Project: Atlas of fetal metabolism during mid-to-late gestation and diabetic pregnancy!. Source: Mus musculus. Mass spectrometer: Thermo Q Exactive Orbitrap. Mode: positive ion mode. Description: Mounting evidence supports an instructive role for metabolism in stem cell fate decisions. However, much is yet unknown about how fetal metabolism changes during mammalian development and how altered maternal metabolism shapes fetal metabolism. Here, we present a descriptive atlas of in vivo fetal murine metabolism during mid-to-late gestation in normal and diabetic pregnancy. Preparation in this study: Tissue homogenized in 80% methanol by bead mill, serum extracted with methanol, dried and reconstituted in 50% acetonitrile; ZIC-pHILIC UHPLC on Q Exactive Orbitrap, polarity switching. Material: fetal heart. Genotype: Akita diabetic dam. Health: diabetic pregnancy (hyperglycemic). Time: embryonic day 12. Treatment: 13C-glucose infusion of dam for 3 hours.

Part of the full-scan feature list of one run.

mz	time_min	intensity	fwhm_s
145.097	3.08	2.7e4	41
206.081	3.08	2.3e4	29
295.310	3.08	2.0e4	45
312.130	3.08	1.8e4	22
134.081	3.14	1.7e5	35
212.086	3.14	7.7e4	96
220.156	3.14	4.3e4	19
179.118	3.14	2.9e4	45
241.105	3.14	2.7e4	38
243.083	3.14	2.4e4	48
179.034	3.14	2.2e4	61
208.118	3.14	2.1e4	29
209.081	3.14	2.1e4	29
191.070	3.14	2.1e4	13
171.084	3.14	2.0e4	38
226.107	3.14	1.6e4	29
137.046	3.14	1.6e4	16
224.091	3.14	1.5e4	48
276.180	3.19	1.3e5	73
243.103	3.19	1.2e5	55
220.106	3.19	8.1e4	58
236.091	3.19	3.2e4	45
238.128	3.19	2.5e4	51
363.106	3.19	2.2e4	22
126.078	3.19	2.0e4	19
239.175	3.19	2.0e4	29
339.620	3.19	1.5e4	45
220.081	3.25	8.4e4	51
261.028	3.25	7.0e4	55
238.093	3.25	4.9e4	38
221.115	3.25	4.6e4	51
203.102	3.25	4.2e4	61
172.152	3.25	3.6e4	272
203.091	3.25	2.9e4	54
520.232	3.25	2.8e4	58
462.213	3.25	2.5e4	42
230.084	3.25	1.9e4	38
215.164	3.25	1.8e4	112
254.102	3.25	1.6e4	38
166.975	3.25	1.5e4	36
189.148	3.25	1.4e4	58
528.497	3.25	1.3e4	32
269.101	3.30	6.3e4	45
220.030	3.30	3.9e4	29
220.132	3.30	3.0e4	58
220.072	3.30	2.9e4	35
203.111	3.30	2.8e4	58
113.035	3.30	2.6e4	32
165.086	3.30	2.5e4	45
268.115	3.30	2.4e4	35
486.187	3.30	2.1e4	38
134.027	3.35	9.4e4	48
268.089	3.35	2.5e4	19
140.070	3.35	2.3e4	77
220.144	3.35	1.9e4	13
234.150	3.35	1.5e4	42
220.113	3.41	1.6e5	22
453.187	3.41	1.5e5	61
184.097	3.41	9.5e4	61
147.075	3.41	8.1e4	45
271.114	3.41	4.3e4	42
220.205	3.41	3.6e4	42
128.954	3.41	2.6e4	67
221.102	3.41	1.7e4	22
475.169	3.41	1.4e4	35
151.086	3.41	1.3e4	22
479.191	3.46	2.0e5	51
323.181	3.46	1.3e5	61
461.210	3.46	1.1e5	45
258.073	3.46	1.0e5	58
314.091	3.46	6.7e4	51
246.114	3.46	3.7e4	51
264.081	3.46	3.6e4	48
268.118	3.46	2.8e4	35
268.055	3.46	2.7e4	39
182.056	3.46	2.3e4	42
236.113	3.46	2.2e4	102
164.083	3.46	1.8e4	26
165.076	3.46	1.8e4	45
245.095	3.46	1.4e4	13
160.097	3.51	1.9e5	105
464.205	3.51	8.3e4	101
258.108	3.51	8.2e4	42
196.064	3.51	7.4e4	51
111.056	3.51	5.9e4	121
220.032	3.51	5.8e4	29
212.012	3.51	4.6e4	42
127.016	3.51	3.5e4	42
242.112	3.51	2.7e4	48
390.223	3.51	2.5e4	61
175.108	3.51	2.5e4	70
446.195	3.51	2.1e4	58
167.045	3.51	1.9e4	32
220.100	3.51	1.8e4	42
178.053	3.51	1.4e4	29
114.055	3.57	1.2e5	45
90.055	3.57	4.0e4	48
182.102	3.57	4.0e4	48
99.056	3.57	1.8e4	45
179.091	3.57	1.7e4	48
215.102	3.57	1.7e4	89
272.117	3.57	1.5e4	26
238.107	3.57	1.3e4	29
244.104	3.57	1.2e4	36
355.172	3.62	7.3e4	19
128.071	3.62	6.9e4	80
213.052	3.62	5.1e4	39
220.156	3.62	4.5e4	16
192.086	3.62	4.2e4	48
322.102	3.62	2.8e4	58
273.120	3.62	2.5e4	45
171.076	3.62	2.1e4	51
183.042	3.62	2.0e4	64
136.075	3.62	1.7e4	13
417.333	3.62	1.6e4	23
125.060	3.62	1.4e4	19
191.164	3.62	1.2e4	29
300.120	3.68	1.9e5	51
137.059	3.68	1.2e5	32
347.149	3.68	6.7e4	32
182.081	3.68	6.2e4	26
218.102	3.68	4.3e4	51
220.145	3.68	3.7e4	42
462.189	3.68	3.1e4	70
165.113	3.68	2.9e4	174
177.054	3.68	2.8e4	41
173.092	3.68	2.4e4	108
189.087	3.68	2.2e4	48
195.065	3.68	2.0e4	67
271.094	3.68	1.6e4	45
270.279	3.68	1.6e4	39
450.212	3.68	1.3e4	45
262.143	3.68	1.2e4	38
200.164	3.73	8.0e4	19
228.268	3.73	3.7e4	58
168.032	3.73	2.9e4	32
136.066	3.73	2.8e4	35
136.069	3.73	1.9e4	16
136.104	3.73	1.8e4	23
238.180	3.73	1.2e4	42
185.057	3.78	9.4e4	38
333.176	3.78	5.1e4	22
136.079	3.78	4.7e4	32
253.263	3.78	3.9e4	57
328.138	3.78	3.8e4	55
212.108	3.78	2.7e4	73
276.126	3.78	2.6e4	58
205.118	3.78	1.9e4	23
177.112	3.78	1.4e4	29
227.102	3.78	1.3e4	16
210.133	3.84	2.1e5	38
141.066	3.84	1.7e5	42
271.274	3.84	9.5e4	25
212.127	3.84	8.5e4	29
115.087	3.84	7.5e4	16
212.105	3.84	6.9e4	32
313.175	3.84	6.7e4	237
293.258	3.84	6.3e4	25
202.014	3.84	5.2e4	35
115.063	3.84	5.1e4	35
136.048	3.84	4.6e4	38
166.078	3.84	3.2e4	29
212.074	3.84	3.2e4	115
227.125	3.84	3.1e4	25
152.037	3.84	3.0e4	32
255.144	3.84	2.7e4	48
212.112	3.84	2.1e4	54
207.039	3.84	2.1e4	45
154.072	3.84	2.1e4	22
301.124	3.84	2.1e4	42
198.043	3.84	2.0e4	19
296.089	3.84	1.7e4	48
511.208	3.84	1.6e4	42
135.067	3.84	1.5e4	73
246.097	3.84	1.5e4	35
468.243	3.84	1.4e4	25
166.073	3.89	1.9e5	38
325.153	3.89	9.5e4	35
237.087	3.89	6.7e4	16
114.034	3.89	2.9e4	31
276.144	3.89	2.7e4	25
401.247	3.89	2.7e4	115
114.071	3.89	2.7e4	32
212.177	3.89	2.6e4	83
117.066	3.89	2.2e4	80
280.162	3.89	1.6e4	58
234.170	3.89	1.6e4	35
211.117	3.89	1.6e4	19
259.078	3.89	1.5e4	38
352.123	3.89	1.3e4	19
294.154	3.94	1.9e5	29
377.173	3.94	1.7e5	22
226.082	3.94	8.9e4	35
166.062	3.94	8.9e4	22
166.093	3.94	6.1e4	19
166.142	3.94	5.0e4	19
167.083	3.94	4.7e4	19
300.174	3.94	4.3e4	22
166.092	3.94	4.3e4	25
345.111	3.94	3.0e4	19
